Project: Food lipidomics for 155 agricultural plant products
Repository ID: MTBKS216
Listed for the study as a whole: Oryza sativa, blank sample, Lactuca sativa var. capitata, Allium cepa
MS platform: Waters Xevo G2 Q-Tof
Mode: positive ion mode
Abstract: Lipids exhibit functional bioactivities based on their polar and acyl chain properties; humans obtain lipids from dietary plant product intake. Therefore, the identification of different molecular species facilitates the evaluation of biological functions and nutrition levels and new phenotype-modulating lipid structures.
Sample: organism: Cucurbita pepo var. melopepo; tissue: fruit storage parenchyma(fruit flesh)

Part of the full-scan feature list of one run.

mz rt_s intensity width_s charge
413.268 635 8.1e2 2 -
518.294 635 6.4e2 1 -
193.138 635 5.9e2 2 -
444.389 635 5.4e2 2 -
477.351 635 9.1e2 2 -
824.741 635 7.5e2 3 -
796.763 635 5.6e2 2 -
769.722 635 4.9e2 3 -
949.883 635 4.8e2 3 -
782.721 635 1.3e3 3 -
689.493 635 1.1e3 7 -
780.705 635 8.3e2 5 -
267.153 636 7.8e2 3 -
951.827 636 6.0e2 3 -
806.714 636 1.4e3 2 -
710.474 636 7.9e2 1 -
692.507 636 5.3e2 3 -
797.747 636 8.5e2 2 -
111.088 636 5.8e2 3 -
792.704 636 5.6e2 3 -
821.732 636 4.6e2 4 -
188.955 636 1.5e3 4 -
848.771 636 1.2e3 7 1
338.341 636 1.1e3 11 -
693.438 636 8.0e2 4 -
226.181 636 6.4e2 2 -
872.777 636 4.6e2 2 -
932.843 636 4.6e2 3 -
947.876 636 4.5e2 2 -
822.744 637 1.1e3 3 -
825.768 637 1.0e3 4 -
520.305 637 5.4e2 3 -
139.040 637 5.0e2 3 -
796.740 637 1.2e3 3 -
850.785 637 1.1e3 9 -
872.749 637 6.4e2 1 -
834.751 637 5.9e2 6 -
910.863 637 5.5e2 5 -
400.349 637 4.5e2 2 -
420.313 637 1.9e3 2 -
874.784 637 8.7e2 7 1
151.098 637 8.0e2 5 -
853.796 637 7.9e2 2 -
691.496 637 6.2e2 4 -
193.146 637 6.0e2 2 -
860.771 637 5.9e2 2 -
783.730 637 4.7e2 2 -
950.817 637 6.2e2 4 -
167.034 637 5.5e2 6 -
878.805 637 4.8e2 1 -
714.503 637 4.5e2 4 -
251.183 638 1.6e3 3 -
810.741 638 1.2e3 2 -
820.748 638 9.8e2 2 1
188.964 638 9.6e2 3 -
205.093 638 5.6e2 2 -
837.776 638 1.1e3 4 -
794.727 638 1.1e3 4 -
960.887 638 7.9e2 5 -
880.820 638 5.9e2 2 -
156.141 638 5.1e2 3 -
399.347 638 1.1e3 8 -
1015.866 638 6.8e2 1 -
809.725 638 6.3e2 2 -
428.369 638 5.6e2 5 -
834.738 639 6.6e2 3 1
340.394 639 6.6e2 2 -
766.689 639 4.8e2 1 -
796.725 639 1.5e3 3 -
848.748 639 1.0e3 3 -
1013.926 639 9.4e2 2 -
312.364 639 6.5e2 3 -
780.714 639 6.4e2 2 -
1031.824 639 5.9e2 2 -
809.755 639 5.6e2 3 -
156.115 639 5.4e2 3 -
836.756 639 9.7e2 3 -
1051.937 639 6.7e2 6 -
936.867 639 6.7e2 2 -
863.782 639 5.0e2 4 -
820.727 639 8.2e2 2 -
936.902 639 7.3e2 2 -
399.336 639 7.2e2 2 -
876.795 639 6.0e2 2 -
183.102 639 4.7e2 5 -
904.830 640 6.2e2 1 -
420.319 640 1.8e3 3 -
877.783 640 8.5e2 2 -
821.723 640 5.1e2 6 -
792.698 640 8.4e2 2 -
780.699 640 6.9e2 8 -
823.770 640 6.8e2 5 -
179.070 640 6.7e2 4 -
1013.933 640 5.6e2 3 -
477.368 640 5.5e2 3 -
518.301 640 4.9e2 5 -
193.144 641 1.1e3 9 -
241.702 641 7.3e2 3 -
712.490 641 5.9e2 5 -
688.493 641 1.4e3 2 -
850.770 641 1.1e3 4 -
768.726 641 8.4e2 2 -
863.759 641 6.0e2 2 -
834.765 641 5.5e2 2 -
1016.874 641 5.3e2 3 -
237.169 641 4.7e2 3 -
151.096 641 8.2e2 2 -
139.039 641 6.1e2 2 -
849.781 641 6.0e2 3 -
102.095 641 5.5e2 5 -
823.723 641 4.6e2 3 -
107.070 641 4.6e2 5 -
199.169 642 6.8e2 7 -
862.754 642 6.7e2 2 -
849.760 642 6.6e2 4 -
195.124 642 6.4e2 3 -
309.232 642 5.4e2 4 -
920.859 642 4.8e2 2 -
836.770 642 1.3e3 3 -
923.863 642 1.2e3 2 -
838.787 642 8.2e2 6 -
393.286 642 6.7e2 2 -
433.328 642 5.9e2 3 -
235.179 642 4.6e2 1 -
692.517 642 4.5e2 4 -
961.886 642 1.4e3 2 -
796.741 642 1.3e3 3 -
999.906 642 1.0e3 3 -
413.269 642 7.2e2 6 -
876.795 642 6.1e2 2 -
101.062 642 5.0e2 2 -
824.735 642 4.6e2 2 -
808.743 642 1.2e3 3 -
267.144 642 1.1e3 4 -
428.383 642 8.4e2 5 -
902.808 642 8.3e2 4 -
878.810 642 8.0e2 7 -
783.720 642 7.2e2 2 -
441.295 642 5.0e2 2 -
279.159 643 1.3e3 5 1
519.297 643 1.2e3 7 -
371.317 643 1.0e3 2 -
973.866 643 9.2e2 3 -
689.503 643 8.5e2 2 -
119.090 643 7.1e2 4 -
948.892 643 5.9e2 3 -
399.345 643 1.8e3 3 -
808.712 643 1.4e3 2 -
1011.903 643 1.3e3 1 -
923.877 643 8.8e2 3 -
852.798 643 7.0e2 4 -
710.474 643 5.2e2 5 -
129.103 643 1.9e3 46 -
188.959 643 1.8e3 11 -
796.728 643 1.6e3 4 -
114.092 643 1.2e3 2 -
795.724 643 1.0e3 2 -
782.719 643 9.6e2 5 -
898.771 643 7.6e2 3 -
864.798 643 7.4e2 3 -
193.144 643 6.9e2 1 -
241.202 643 1.3e3 2 -
998.898 643 9.4e2 4 -
922.874 644 1.5e3 3 -
936.868 644 6.3e2 3 -
572.524 644 5.6e2 1 -
309.224 644 4.9e2 5 -
848.764 644 1.2e3 2 -
449.342 644 8.6e2 5 -
834.749 644 6.0e2 3 1
810.746 644 1.5e3 5 -
850.775 644 1.1e3 2 1
862.780 644 8.7e2 2 -
908.857 644 8.0e2 4 1
900.789 644 7.6e2 3 -
837.770 644 7.1e2 6 -
450.344 644 7.0e2 2 -
839.769 644 5.5e2 2 -
823.751 644 1.0e3 2 -
393.292 644 7.9e2 3 -
156.113 644 7.9e2 4 -
935.899 644 7.6e2 2 -
371.322 644 7.5e2 2 -
797.736 644 7.0e2 11 -
429.238 644 7.0e2 3 -
193.141 644 6.3e2 1 -
251.189 645 1.4e3 2 -
849.752 645 8.6e2 3 -
714.505 645 6.5e2 3 -
715.425 645 5.0e2 4 -
241.204 645 1.5e3 1 -
820.741 645 1.1e3 4 -
444.405 645 8.8e2 3 -
693.446 645 6.3e2 6 -
874.804 645 5.4e2 2 -
329.009 645 5.3e2 3 -
782.700 646 1.4e3 1 -
139.048 646 7.9e2 1 -
226.182 646 6.3e2 3 -
714.482 646 6.1e2 3 -
167.083 646 7.7e2 1 -
846.756 646 4.7e2 3 -
934.879 646 1.8e3 3 -
923.880 646 1.4e3 3 -
794.723 646 1.1e3 4 -
936.887 646 1.1e3 2 -
193.145 646 8.2e2 2 -
849.770 646 7.2e2 4 -
809.731 646 6.5e2 2 -
518.303 646 5.6e2 2 -
824.760 646 1.3e3 7 -
782.736 646 8.4e2 3 -
520.293 646 7.7e2 3 -
852.786 646 6.4e2 3 -
821.739 646 6.2e2 5 -
825.750 646 5.9e2 3 -
171.153 647 1.4e3 2 -
279.160 647 1.3e3 6 -
420.320 647 1.2e3 3 -
810.759 647 1.1e3 7 -
428.376 647 7.6e2 4 -
695.464 647 6.8e2 4 -
338.344 647 1.1e3 4 -
768.706 647 6.8e2 2 -
950.910 647 5.0e2 3 -
796.744 648 1.5e3 4 -
836.765 648 1.1e3 6 -
195.122 648 7.5e2 6 -
837.758 648 5.2e2 2 -
315.253 648 4.7e2 3 -
876.794 648 1.0e3 2 1
1001.918 648 7.2e2 4 -
783.727 648 4.6e2 2 -
198.161 648 4.5e2 2 -
241.206 648 1.2e3 3 -
853.788 648 5.5e2 5 -
151.094 648 8.3e2 1 -
518.301 648 6.4e2 2 -
795.735 649 6.5e2 2 -
119.092 649 6.3e2 5 -
207.161 649 6.2e2 2 -
864.794 649 6.2e2 4 1
904.821 649 8.3e2 2 -
450.344 649 8.0e2 2 -
837.789 649 5.1e2 6 -
400.355 649 8.2e2 3 -
806.734 649 7.7e2 1 -
237.171 649 7.3e2 3 -
825.784 649 7.1e2 5 -
924.874 649 5.4e2 4 -
716.521 649 5.2e2 3 -
825.770 649 6.0e2 3 -
690.496 650 1.5e3 3 -
171.132 650 9.1e2 2 -
690.523 650 8.0e2 2 -
780.703 650 7.0e2 3 -
135.099 650 5.0e2 3 -
794.710 650 1.3e3 3 -
796.727 650 1.2e3 2 -
823.759 650 1.0e3 7 -
117.092 650 8.3e2 2 -
477.364 650 7.7e2 1 -
784.745 650 1.3e3 6 1
139.050 650 9.9e2 3 -
768.698 650 6.2e2 2 1
821.726 650 5.4e2 5 -
519.296 650 1.3e3 7 -
309.233 650 7.3e2 2 -
900.801 650 6.2e2 2 -
935.895 650 6.2e2 2 -
714.507 650 5.6e2 5 -
179.073 651 5.5e2 4 -
864.781 651 5.3e2 3 -
111.094 651 4.8e2 5 -
822.754 651 1.5e3 13 -
949.916 651 8.7e2 2 -
156.114 651 8.6e2 2 -
986.919 651 8.2e2 5 -
849.766 651 6.0e2 6 -
309.228 651 5.9e2 3 -
898.770 651 5.5e2 4 -
794.727 651 1.1e3 2 -
119.087 651 6.0e2 7 -
130.050 651 5.4e2 5 -
393.291 651 5.2e2 3 -
782.723 652 1.1e3 6 -
151.096 652 8.3e2 8 -
811.747 652 8.1e2 4 -
797.736 652 7.6e2 2 -
822.775 652 5.3e2 5 -
293.178 652 4.6e2 2 -
948.893 652 1.8e3 3 1
851.783 652 1.0e3 5 -
811.760 652 8.4e2 3 -
766.668 652 5.4e2 3 -
963.916 652 4.8e2 4 -
924.895 652 6.8e2 2 -
863.787 652 6.4e2 3 -
937.880 652 5.3e2 3 -
821.743 652 5.0e2 2 -
420.323 652 1.5e3 3 -
808.722 652 9.2e2 2 -
835.749 652 8.5e2 2 -
837.746 652 7.7e2 2 -
848.754 652 7.7e2 2 -
693.443 652 7.1e2 5 -
866.825 652 6.6e2 2 -
862.784 652 5.1e2 3 -
768.718 652 4.9e2 2 -
710.465 652 4.8e2 2 -
754.680 653 6.1e2 1 -
780.711 653 5.8e2 2 -
850.754 653 5.3e2 2 -
371.322 653 5.2e2 2 -
834.764 653 4.9e2 2 -
923.877 653 1.1e3 2 -
226.179 653 6.0e2 5 -
865.801 653 5.7e2 2 -
934.868 653 4.8e2 3 -
848.771 653 1.3e3 10 -
689.508 653 8.2e2 5 -
450.356 653 5.0e2 2 -
518.303 653 4.9e2 1 -
688.485 654 1.4e3 2 -
834.730 654 6.3e2 4 -
975.914 654 4.9e2 2 -
836.775 654 1.0e3 2 -
716.514 654 9.0e2 2 -
780.697 654 6.2e2 1 -
949.935 654 5.6e2 3 -
820.764 654 5.4e2 2 -
691.507 654 1.0e3 6 -
904.827 654 6.6e2 1 -
874.767 654 6.6e2 1 -
384.350 654 5.9e2 2 -
850.782 654 1.1e3 3 -
139.046 654 8.6e2 3 -
695.472 654 6.7e2 2 -
821.727 654 4.5e2 1 -
447.353 655 5.2e2 2 -
241.202 655 1.7e3 8 -
781.684 655 8.2e2 2 -
449.347 655 7.7e2 4 -
235.179 655 5.9e2 3 -
877.804 655 5.5e2 6 -
850.812 655 4.8e2 3 -
949.893 655 1.6e3 4 1
935.873 655 6.4e2 4 -
135.101 655 5.8e2 6 -
119.090 655 5.0e2 9 -
520.299 655 4.6e2 2 -
251.184 656 1.7e3 14 -
399.345 656 1.2e3 2 -
810.737 656 1.1e3 2 -
961.875 656 5.3e2 3 -
207.159 656 5.2e2 2 -
151.102 656 5.2e2 3 -
433.314 656 4.5e2 2 -
195.122 656 8.5e2 2 -
346.278 656 5.0e2 2 -
689.484 656 8.3e2 2 -
987.918 656 8.0e2 8 -
733.593 656 5.7e2 3 -
880.830 656 4.6e2 6 -
900.790 656 5.9e2 1 -
309.226 656 5.7e2 2 -
421.321 656 4.5e2 3 -
824.770 657 1.7e3 6 -
338.340 657 1.1e3 6 -
987.902 657 1.0e3 5 1
129.105 657 9.3e2 2 -
864.788 657 5.4e2 3 -
441.297 657 5.4e2 3 -
199.158 657 5.3e2 1 -
267.145 657 1.4e3 5 -
193.146 657 7.3e2 5 -
311.165 657 6.9e2 2 -
163.136 657 6.0e2 2 -
806.705 657 4.6e2 3 -
948.891 657 1.7e3 5 -
986.912 657 1.3e3 3 -
688.475 657 1.2e3 3 -
393.294 657 6.8e2 2 -
950.870 657 5.3e2 3 -
519.288 657 1.4e3 1 -
874.785 657 7.1e2 7 -
179.070 657 6.4e2 4 -
876.799 657 6.1e2 8 -
974.914 657 6.0e2 3 -
167.083 657 5.4e2 2 -
783.724 657 5.2e2 6 -
792.693 657 4.8e2 3 -
768.702 657 4.8e2 1 -
171.149 658 1.1e3 12 -
279.162 658 1.1e3 3 -
937.864 658 1.1e3 2 -
449.323 658 7.7e2 4 -
205.090 658 6.1e2 3 -
820.755 658 5.5e2 2 -
237.169 658 5.2e2 2 -
